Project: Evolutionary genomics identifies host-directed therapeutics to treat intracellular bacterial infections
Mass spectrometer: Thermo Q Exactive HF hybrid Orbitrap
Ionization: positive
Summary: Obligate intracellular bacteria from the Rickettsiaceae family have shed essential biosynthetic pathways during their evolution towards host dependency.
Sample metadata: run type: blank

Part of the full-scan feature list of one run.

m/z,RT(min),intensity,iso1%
608.525,6.66,1.2e5,-
632.634,6.66,1.2e5,-
309.227,6.66,1.0e5,-
223.217,6.66,8.8e4,-
547.472,6.66,7.2e4,-
669.697,6.66,2.6e5,-
279.093,6.66,9.4e4,-
640.635,6.66,9.4e4,-
753.476,6.66,9.2e4,-
784.528,6.66,8.9e4,-
329.247,6.67,2.2e5,-
438.467,6.67,1.8e5,-
404.264,6.67,1.2e5,-
797.454,6.67,1.0e5,-
566.332,6.67,8.7e4,-
818.405,6.67,8.1e4,-
508.457,6.67,7.8e4,-
225.179,6.67,7.4e4,-
301.795,6.68,4.0e5,-
350.254,6.68,2.9e5,-
548.504,6.68,2.6e5,-
239.225,6.68,2.3e5,-
513.500,6.68,1.9e5,-
668.498,6.68,1.9e5,60
689.678,6.68,1.9e5,-
563.467,6.68,1.4e5,-
802.411,6.68,1.3e5,-
419.283,6.68,1.2e5,-
692.619,6.68,1.2e5,-
309.326,6.68,1.0e5,-
576.418,6.68,1.0e5,-
299.258,6.68,9.4e4,-
494.359,6.68,8.7e4,-
1272.988,6.68,8.6e4,-
310.310,6.69,3.8e5,25
603.522,6.69,3.4e5,-
609.533,6.69,2.7e5,-
1175.099,6.69,2.3e5,76
423.283,6.69,1.6e5,-
308.207,6.69,1.4e5,-
496.473,6.69,1.3e5,-
627.517,6.69,1.3e5,-
524.307,6.69,1.1e5,-
760.583,6.69,1.1e5,-
332.206,6.69,1.0e5,-
398.187,6.69,9.5e4,-
315.231,6.69,9.3e4,-
369.429,6.69,8.4e4,-
754.573,6.69,7.4e4,-
597.614,6.69,3.4e5,-
695.520,6.69,3.2e5,42
459.354,6.69,2.3e5,-
376.233,6.69,2.2e5,-
604.527,6.69,2.1e5,-
1198.090,6.69,2.1e5,105
678.528,6.69,1.8e5,-
281.295,6.69,1.4e5,-
410.348,6.69,1.4e5,-
663.522,6.69,1.2e5,-
283.283,6.69,1.1e5,-
342.247,6.69,9.8e4,-
478.446,6.69,8.4e4,-
618.464,6.69,8.3e4,-
399.308,6.69,8.3e4,-
774.637,6.70,2.0e5,56
329.157,6.70,1.8e5,-
682.681,6.70,1.4e5,-
680.702,6.70,1.3e5,-
305.157,6.70,1.1e5,-
565.327,6.70,1.1e5,-
378.300,6.70,9.8e4,-
764.616,6.70,9.8e4,-
541.451,6.70,9.7e4,-
604.450,6.70,8.7e4,-
607.591,6.70,8.4e4,-
1124.075,6.70,7.9e4,-
626.513,6.71,3.4e5,-
420.259,6.71,1.4e5,-
415.211,6.71,9.7e4,-
651.575,6.71,9.4e4,-
227.206,6.71,9.1e4,-
280.175,6.71,8.2e4,-
666.601,6.71,1.2e5,-
343.262,6.71,1.1e5,-
793.776,6.71,9.2e4,-
632.633,6.71,9.2e4,-
251.047,6.71,8.0e4,-
626.648,6.72,1.1e5,-
570.547,6.72,9.7e4,-
488.406,6.73,1.0e5,-
714.638,6.73,9.8e4,-
679.432,6.73,9.0e4,-
241.222,6.73,8.9e4,-
598.577,6.73,8.1e4,-
569.433,6.73,7.5e4,-
285.131,6.74,2.0e5,-
422.384,6.74,8.1e4,-
302.305,6.74,7.0e4,-
795.438,6.74,1.7e5,-
674.645,6.74,1.3e5,-
660.557,6.74,8.0e4,-
536.166,6.74,7.8e4,-
305.179,6.74,7.0e4,-
622.650,6.75,1.4e5,-
823.469,6.75,1.1e5,-
800.395,6.75,1.0e5,-
1189.353,6.76,1.4e5,57
443.335,6.76,7.4e4,-
1187.353,6.77,1.1e5,-
413.324,6.77,7.8e4,-
1146.327,6.77,1.5e5,100
690.625,6.77,7.4e4,-
1188.354,6.78,1.4e5,-
492.478,6.79,7.3e4,-
620.561,6.79,2.6e5,45
533.456,6.80,3.5e5,38
634.577,6.80,2.0e5,42
596.591,6.81,8.9e4,-
309.131,6.81,1.1e5,-
397.183,6.82,4.0e5,-
361.235,6.82,7.0e4,-
225.209,6.83,1.7e5,-
597.592,6.83,1.6e5,-
441.210,6.83,7.9e4,-
568.541,6.83,7.1e4,-
510.488,6.84,2.1e5,35
527.515,6.84,1.5e5,44
612.610,6.84,9.6e4,-
532.471,6.84,8.3e4,-
611.606,6.85,1.1e5,-
813.684,6.86,3.3e5,-
301.793,6.86,1.5e5,-
488.504,6.87,9.1e4,-
835.666,6.87,8.4e4,-
814.688,6.87,2.1e5,-
695.499,6.87,1.1e5,-
579.582,6.88,1.4e5,-
404.264,6.88,9.0e4,-
304.300,6.88,7.8e4,-
712.609,6.89,4.0e5,57
717.563,6.89,2.0e5,-
578.660,6.89,1.9e5,46
787.669,6.89,1.4e5,-
615.487,6.89,1.1e5,-
469.393,6.89,1.0e5,-
278.893,6.89,1.0e5,-
481.284,6.89,9.4e4,-
779.593,6.90,2.0e5,-
707.593,6.90,1.1e5,-
415.317,6.90,8.5e4,-
377.230,6.90,2.1e5,-
1210.949,6.90,1.7e5,-
722.629,6.90,1.7e5,-
226.217,6.90,1.4e5,-
370.355,6.90,1.1e5,-
672.593,6.90,7.5e4,-
682.487,6.91,4.1e5,-
580.494,6.91,2.5e5,-
380.337,6.91,1.9e5,-
853.516,6.91,1.8e5,-
539.542,6.91,1.5e5,-
406.329,6.91,1.4e5,-
642.408,6.91,1.4e5,-
629.526,6.91,1.2e5,-
1100.906,6.91,1.2e5,-
301.791,6.92,4.4e5,-
619.585,6.92,3.3e5,-
560.521,6.92,3.3e5,-
564.498,6.92,2.7e5,-
535.472,6.92,2.5e5,-
858.472,6.92,2.3e5,-
423.283,6.92,2.1e5,-
492.441,6.92,2.1e5,-
220.178,6.92,9.9e4,-
331.203,6.92,8.4e4,-
369.352,6.92,3.6e5,-
506.421,6.92,3.4e5,27
236.168,6.92,3.1e5,-
548.744,6.92,2.7e5,-
408.368,6.92,2.6e5,-
334.199,6.92,1.9e5,-
802.410,6.92,1.9e5,-
585.449,6.92,1.7e5,-
674.645,6.92,1.4e5,-
287.149,6.92,1.3e5,-
797.454,6.92,1.3e5,-
472.410,6.92,1.2e5,-
672.526,6.92,1.2e5,-
221.117,6.92,1.1e5,-
385.379,6.92,1.1e5,-
237.112,6.92,9.6e4,-
220.934,6.92,8.7e4,-
548.271,6.93,3.7e5,-
237.233,6.93,2.5e5,-
479.393,6.93,1.6e5,-
1211.952,6.93,1.5e5,-
794.585,6.93,1.5e5,-
658.577,6.93,1.5e5,-
818.405,6.93,1.3e5,-
453.398,6.93,1.2e5,-
308.861,6.93,1.2e5,-
352.246,6.93,1.2e5,-
320.256,6.93,1.1e5,-
476.323,6.93,9.5e4,-
250.903,6.93,9.2e4,-
522.524,6.94,1.9e5,-
459.354,6.94,1.6e5,-
547.472,6.94,1.4e5,-
1099.902,6.94,1.3e5,-
251.185,6.94,1.2e5,-
713.490,6.94,8.4e4,-
548.729,6.95,1.6e5,102
520.333,6.95,1.2e5,-
848.770,6.95,8.8e4,-
759.223,6.95,1.8e5,77
565.502,6.95,1.2e5,-
372.184,6.95,7.4e4,-
524.504,6.96,4.5e5,-
663.575,6.96,2.0e5,-
547.766,6.96,1.5e5,109
557.446,6.96,1.1e5,-
421.358,6.96,1.1e5,-
328.176,6.96,9.3e4,-
256.263,6.96,8.9e4,-
625.620,6.96,8.7e4,-
591.497,6.97,1.4e5,-
697.366,6.97,1.0e5,-
651.576,6.97,8.0e4,-
758.222,6.97,2.7e5,-
611.608,6.97,1.3e5,-
695.499,6.97,1.3e5,-
335.125,6.99,1.0e5,-
552.535,7.00,8.0e4,-
687.443,7.01,9.9e4,-
397.183,7.02,3.2e5,-
582.594,7.02,1.2e5,-
354.160,7.02,1.1e5,-
343.262,7.02,1.0e5,-
800.394,7.02,1.5e5,41
496.509,7.02,1.1e5,50
769.423,7.02,7.7e4,-
285.131,7.03,1.8e5,-
329.247,7.03,1.4e5,-
579.582,7.03,1.1e5,38
922.582,7.03,9.1e4,-
315.231,7.03,8.3e4,-
795.439,7.03,2.4e5,37
309.131,7.03,9.4e4,-
701.410,7.03,7.5e4,-
880.536,7.03,7.2e4,-
359.240,7.03,7.1e4,-
722.508,7.04,3.7e5,-
420.259,7.04,8.4e4,-
398.186,7.04,8.1e4,-
296.220,7.05,1.8e5,-
935.595,7.05,9.6e4,61
329.157,7.06,1.3e5,-
921.580,7.06,1.3e5,-
879.533,7.06,1.2e5,-
823.470,7.06,1.1e5,47
305.157,7.06,8.9e4,-
694.597,7.06,7.3e4,-
617.512,7.07,1.1e5,-
581.497,7.07,8.1e4,-
851.501,7.08,4.5e5,44
707.593,7.08,4.1e5,51
736.645,7.08,3.9e5,44
750.660,7.09,1.6e5,53
892.529,7.09,1.4e5,55
671.522,7.09,4.1e5,69
517.461,7.09,3.9e5,38
377.229,7.10,1.4e5,-
546.488,7.10,1.4e5,26
698.593,7.10,1.2e5,-
703.545,7.10,8.2e4,-
854.519,7.10,8.0e4,-
529.462,7.11,3.8e5,33
442.400,7.11,8.4e4,-
332.206,7.11,7.7e4,-
586.453,7.11,7.1e4,-
643.527,7.11,1.2e5,55
856.457,7.12,2.3e5,-
473.265,7.12,1.7e5,-
1453.688,7.12,1.1e5,54
362.194,7.12,8.6e4,-
540.535,7.12,8.0e4,47
761.588,7.12,8.0e4,-
553.459,7.13,2.2e5,-
334.199,7.13,1.9e5,-
301.789,7.13,1.5e5,-
766.423,7.13,9.6e4,-
423.283,7.14,2.6e5,29
756.635,7.14,8.7e4,-
818.405,7.14,2.2e5,47
813.449,7.14,1.2e5,-
825.486,7.14,1.1e5,-
742.620,7.14,9.0e4,-
747.573,7.14,8.0e4,-
459.354,7.15,3.6e5,32
352.246,7.15,1.4e5,-
335.880,7.15,1.0e5,-
626.647,7.16,7.3e4,-
595.588,7.17,2.6e5,-
640.622,7.20,7.2e4,-
795.438,7.22,7.2e4,-
823.470,7.23,1.1e5,-
802.410,7.24,1.7e5,33
555.581,7.24,1.4e5,36
1224.342,7.24,7.3e4,-
1262.372,7.25,1.1e5,105
562.519,7.25,1.0e5,-
797.454,7.25,8.4e4,-
1261.371,7.25,9.0e4,-
241.222,7.25,7.9e4,-
1220.345,7.26,9.7e4,120
301.797,7.26,8.7e4,-
632.598,7.27,9.0e4,-
524.540,7.27,2.5e5,36
707.491,7.29,1.2e5,-
722.508,7.30,3.8e5,36
301.789,7.32,1.5e5,-
273.167,7.33,1.2e5,-
443.334,7.33,1.2e5,-
659.513,7.34,7.5e4,-
569.455,7.35,2.7e5,-
329.157,7.35,1.6e5,-
250.178,7.35,7.5e4,-
546.462,7.35,4.2e5,35
736.645,7.35,3.1e5,67
296.220,7.35,2.2e5,-
563.467,7.35,1.3e5,-
680.583,7.36,4.0e5,46
687.496,7.36,3.7e5,36
722.629,7.36,2.9e5,67
1264.112,7.36,7.7e4,-
357.147,7.36,7.5e4,-
519.497,7.36,7.1e4,-
295.190,7.36,7.1e4,-
693.578,7.37,8.7e4,-
701.409,7.37,8.0e4,-
533.457,7.37,7.9e4,-
308.295,7.37,7.7e4,-
541.531,7.37,1.4e5,-
288.922,7.37,1.3e5,-
611.628,7.37,1.2e5,-
302.141,7.37,9.7e4,-
361.235,7.37,8.5e4,-
746.563,7.37,8.3e4,-
637.635,7.38,1.4e5,-
466.498,7.38,1.2e5,-
524.504,7.38,1.1e5,-
309.131,7.38,1.1e5,-
632.559,7.38,8.6e4,-
310.310,7.39,1.6e5,-
582.594,7.39,1.2e5,-
631.555,7.39,1.1e5,-
466.410,7.39,7.2e4,-
301.795,7.40,2.3e5,-
823.469,7.40,1.2e5,-
393.297,7.40,1.0e5,-
546.487,7.40,1.6e5,50
1168.765,7.41,1.3e5,74
1154.748,7.42,1.1e5,95
1067.644,7.42,7.9e4,85
279.093,7.42,9.0e4,-
661.566,7.42,7.5e4,-
368.301,7.42,7.2e4,-
620.541,7.45,9.4e4,-
335.125,7.47,1.1e5,-
544.473,7.47,8.1e4,-
664.697,7.49,1.1e5,48
732.550,7.51,7.5e4,-
225.209,7.52,1.7e5,-
886.503,7.52,8.4e4,37
881.548,7.52,8.6e4,-
834.240,7.53,1.5e5,-
752.618,7.53,1.0e5,54
332.290,7.53,2.4e5,-
794.648,7.53,1.4e5,-
301.787,7.53,1.2e5,-
397.183,7.54,4.0e5,-
815.700,7.54,2.5e5,50
285.131,7.54,1.9e5,-
740.640,7.54,1.5e5,48
833.241,7.54,1.9e5,-
399.308,7.54,1.0e5,-
745.595,7.54,8.8e4,-
555.546,7.55,1.0e5,51
625.622,7.55,8.2e4,-
793.644,7.56,2.1e5,-
832.240,7.56,2.2e5,-
538.519,7.56,1.5e5,42
835.239,7.56,9.7e4,-
666.566,7.57,2.1e5,50
517.461,7.57,1.9e5,42
671.522,7.57,1.4e5,-
766.655,7.58,2.3e5,-
771.611,7.59,1.6e5,-
301.793,7.61,1.4e5,-
772.615,7.61,1.2e5,-
